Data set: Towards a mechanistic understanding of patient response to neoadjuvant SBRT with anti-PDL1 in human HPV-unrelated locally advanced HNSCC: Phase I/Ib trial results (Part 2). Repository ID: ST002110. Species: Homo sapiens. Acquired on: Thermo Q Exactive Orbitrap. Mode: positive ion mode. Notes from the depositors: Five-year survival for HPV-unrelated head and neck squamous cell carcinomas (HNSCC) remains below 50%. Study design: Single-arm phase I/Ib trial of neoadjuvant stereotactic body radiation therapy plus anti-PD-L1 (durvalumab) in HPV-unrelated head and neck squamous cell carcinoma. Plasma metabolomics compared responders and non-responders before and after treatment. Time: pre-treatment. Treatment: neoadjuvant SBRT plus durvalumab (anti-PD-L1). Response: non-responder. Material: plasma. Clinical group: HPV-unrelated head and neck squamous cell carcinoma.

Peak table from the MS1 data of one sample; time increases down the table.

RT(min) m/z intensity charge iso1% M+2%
1.72 137.060 3.8e4 - - -
1.73 150.128 3.2e5 - - -
1.73 141.994 2.8e5 - - -
1.73 126.091 2.2e5 - - -
1.73 117.959 1.5e5 - - -
1.73 69.045 1.2e5 - - -
1.73 229.154 1.1e5 - - -
1.73 147.977 1.1e5 - - -
1.73 136.112 9.8e4 - - -
1.73 165.983 8.5e4 - - -
1.73 110.522 8.4e4 - - -
1.73 186.987 8.1e4 - - -
1.73 142.991 7.8e4 - - -
1.73 208.190 7.5e4 - - -
1.73 224.128 6.7e4 - - -
1.73 149.988 5.4e4 - - -
1.73 99.014 4.9e4 - - -
1.73 310.022 4.6e4 - - -
1.73 79.498 4.5e4 - - -
1.73 203.994 3.8e4 - - -
1.73 235.169 2.2e4 - - -
1.73 239.148 3.3e5 - - -
1.73 137.987 3.1e5 - - -
1.73 307.022 2.7e5 - - -
1.73 142.065 2.5e5 - - -
1.73 308.019 2.4e5 - - -
1.73 117.057 2.3e5 - - -
1.73 160.076 2.1e5 - - -
1.73 550.098 1.6e5 - - -
1.73 296.993 1.2e5 - - -
1.73 220.133 7.7e4 - - -
1.73 362.108 7.5e4 - - -
1.73 391.283 7.2e4 - - -
1.73 188.978 5.7e4 - - -
1.73 169.122 5.1e4 - - -
1.73 91.054 4.8e4 - - -
1.73 95.085 4.5e4 - - -
1.73 125.964 4.0e4 - - -
1.74 201.008 3.0e5 - - -
1.74 300.201 1.6e5 - - -
1.74 195.113 1.3e5 - - -
1.74 283.174 1.2e5 - - -
1.74 169.049 9.5e4 - - -
1.74 112.967 6.6e4 - - -
1.74 166.991 6.0e4 - - -
1.74 97.514 5.8e4 - - -
1.74 281.112 5.7e4 - - -
1.74 102.535 3.4e4 - - -
1.74 85.028 3.3e4 - - -
1.74 242.034 1.9e5 - - -
1.74 152.995 1.3e5 - - -
1.74 138.995 1.2e5 - - -
1.74 150.996 1.1e5 - - -
1.74 111.039 1.1e5 - - -
1.74 100.513 1.1e5 - - -
1.74 98.961 9.5e4 - - -
1.74 224.011 7.3e4 - - -
1.74 160.983 6.5e4 - - -
1.74 200.012 6.5e4 - - -
1.74 112.518 6.1e4 - - -
1.74 153.091 6.1e4 - - -
1.74 119.014 5.5e4 - - -
1.74 194.096 5.4e4 - - -
1.74 168.999 5.0e4 - - -
1.74 224.988 4.7e4 - - -
1.74 200.018 4.6e4 - - -
1.74 81.070 4.6e4 - - -
1.74 95.044 4.5e4 - - -
1.74 208.039 3.9e4 - - -
1.74 116.524 3.7e4 - - -
1.74 196.993 3.7e4 - - -
1.74 174.112 3.5e4 - - -
1.75 135.102 1.8e5 - - -
1.75 190.050 1.5e5 - - -
1.75 151.039 1.4e5 - - -
1.75 432.186 1.3e5 - - -
1.75 143.107 1.3e5 - - -
1.75 89.060 1.3e5 - - -
1.75 167.107 1.2e5 - - -
1.75 349.007 1.0e5 - - -
1.75 124.956 1.0e5 - - -
1.75 109.022 9.6e4 - - -
1.75 228.007 8.5e4 - - -
1.75 397.071 7.4e4 - - -
1.75 180.990 6.8e4 - - -
1.75 128.107 6.7e4 - - -
1.75 125.096 6.4e4 - - -
1.75 182.022 6.4e4 - - -
1.75 301.118 6.3e4 - - -
1.75 114.016 6.2e4 - - -
1.75 169.086 5.6e4 - - -
1.75 95.060 5.4e4 - - -
1.75 164.067 5.4e4 - - -
1.75 219.976 5.3e4 - - -
1.75 171.959 4.8e4 - - -
1.75 524.371 4.8e4 - - -
1.75 165.091 4.6e4 - - -
1.75 153.127 4.5e4 - - -
1.75 137.096 3.6e4 - - -
1.75 125.529 3.6e4 - - -
